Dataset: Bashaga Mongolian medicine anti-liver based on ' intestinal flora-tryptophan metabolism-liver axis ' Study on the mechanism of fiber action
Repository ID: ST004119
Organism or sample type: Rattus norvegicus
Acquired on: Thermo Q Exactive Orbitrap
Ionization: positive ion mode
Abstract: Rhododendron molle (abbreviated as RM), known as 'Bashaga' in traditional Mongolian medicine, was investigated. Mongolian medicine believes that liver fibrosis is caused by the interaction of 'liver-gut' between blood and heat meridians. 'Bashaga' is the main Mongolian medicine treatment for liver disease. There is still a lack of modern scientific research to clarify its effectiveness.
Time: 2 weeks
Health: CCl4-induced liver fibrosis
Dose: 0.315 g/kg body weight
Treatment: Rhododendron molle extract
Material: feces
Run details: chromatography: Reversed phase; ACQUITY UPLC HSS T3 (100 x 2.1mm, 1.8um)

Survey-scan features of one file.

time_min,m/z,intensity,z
10.67,397.3464,1.9e6,-
10.67,314.3050,1.6e6,-
10.67,469.3289,1.5e6,-
10.67,112.5199,1.5e6,-
10.67,372.3472,9.1e5,-
10.67,179.9855,7.2e5,-
10.67,743.4461,6.0e5,2
10.67,155.9935,4.3e5,-
10.67,677.4070,3.4e5,-
10.67,719.9583,3.3e5,-
10.67,221.0119,3.2e5,-
10.67,483.3709,3.1e5,-
10.67,167.9819,2.6e5,-
10.70,177.1274,2.0e6,-
10.70,463.2816,1.1e6,-
10.70,191.1065,9.5e5,-
10.70,425.3043,9.2e5,-
10.70,441.3353,9.1e5,-
10.70,552.3737,8.9e5,2
10.70,378.3339,7.5e5,-
10.70,554.8516,6.6e5,2
10.70,377.3415,6.4e5,-
10.70,574.3871,6.1e5,-
10.70,457.3305,5.9e5,-
10.70,415.3206,5.1e5,-
10.70,497.3234,5.0e5,-
10.70,674.9295,4.4e5,2
10.70,379.3364,4.2e5,-
10.70,470.2750,3.7e5,-
10.70,577.3673,3.2e5,-
10.70,132.1019,2.9e5,-
10.70,650.4388,2.8e5,-
10.70,734.5769,2.8e5,-
10.70,393.2854,2.5e5,-
10.74,313.2733,2.7e6,-
10.74,573.3335,1.4e6,-
10.74,447.3557,1.3e6,-
10.74,530.3611,1.3e6,-
10.74,311.2576,1.2e6,1
10.74,589.4095,5.3e5,-
10.74,721.4327,4.8e5,2
10.74,182.0223,3.2e5,-
10.74,295.2266,2.6e5,-
10.74,426.2332,2.5e5,-
10.78,110.5221,2.1e6,-
10.78,145.0495,1.7e6,-
10.78,596.4039,1.6e6,2
10.78,200.2278,1.3e6,-
10.78,333.2397,1.2e6,1
10.78,399.3255,1.1e6,-
10.78,175.1481,1.0e6,-
10.78,203.1794,9.8e5,-
10.78,122.0966,9.6e5,-
10.78,361.1669,9.4e5,-
10.78,177.1637,9.2e5,-
10.78,476.2898,9.1e5,-
10.78,545.3839,8.9e5,2
10.78,723.3870,8.7e5,-
10.78,365.3201,8.3e5,-
10.78,721.3863,7.8e5,-
10.78,354.2998,7.5e5,-
10.78,954.6349,7.2e5,1
10.78,201.1636,6.7e5,-
10.78,537.3944,6.5e5,-
10.78,508.3474,6.5e5,-
10.78,359.1667,5.8e5,-
10.78,245.1898,5.5e5,-
10.78,611.4259,5.4e5,-
10.78,161.1324,5.3e5,-
10.78,605.4206,5.2e5,-
10.78,639.5053,4.5e5,-
10.78,569.8750,4.4e5,-
10.78,567.8987,4.3e5,-
10.78,672.9533,4.0e5,-
10.78,512.3794,3.6e5,-
10.78,756.5522,3.6e5,-
10.78,109.1016,3.5e5,-
10.78,399.3615,3.3e5,-
10.78,417.3722,3.3e5,-
10.78,529.3407,3.0e5,-
10.78,652.9167,2.9e5,-
10.78,571.3806,2.8e5,-
10.78,280.2350,2.6e5,-
10.81,109.0227,1.8e6,-
10.81,451.3177,8.5e5,-
10.81,411.3256,6.7e5,-
10.81,629.4378,3.5e5,-
10.81,473.3084,3.3e5,-
10.85,205.0170,2.4e6,-
10.85,866.5821,7.0e5,-
10.85,141.9586,6.6e5,-
10.85,433.3307,5.5e5,-
10.85,481.2926,5.5e5,-
10.85,383.3302,4.6e5,-
10.85,485.3240,4.1e5,-
10.85,475.2849,3.9e5,2
10.85,547.8621,3.6e5,2
10.85,495.3076,3.3e5,-
10.85,559.3977,3.0e5,-
10.85,224.0114,2.6e5,-
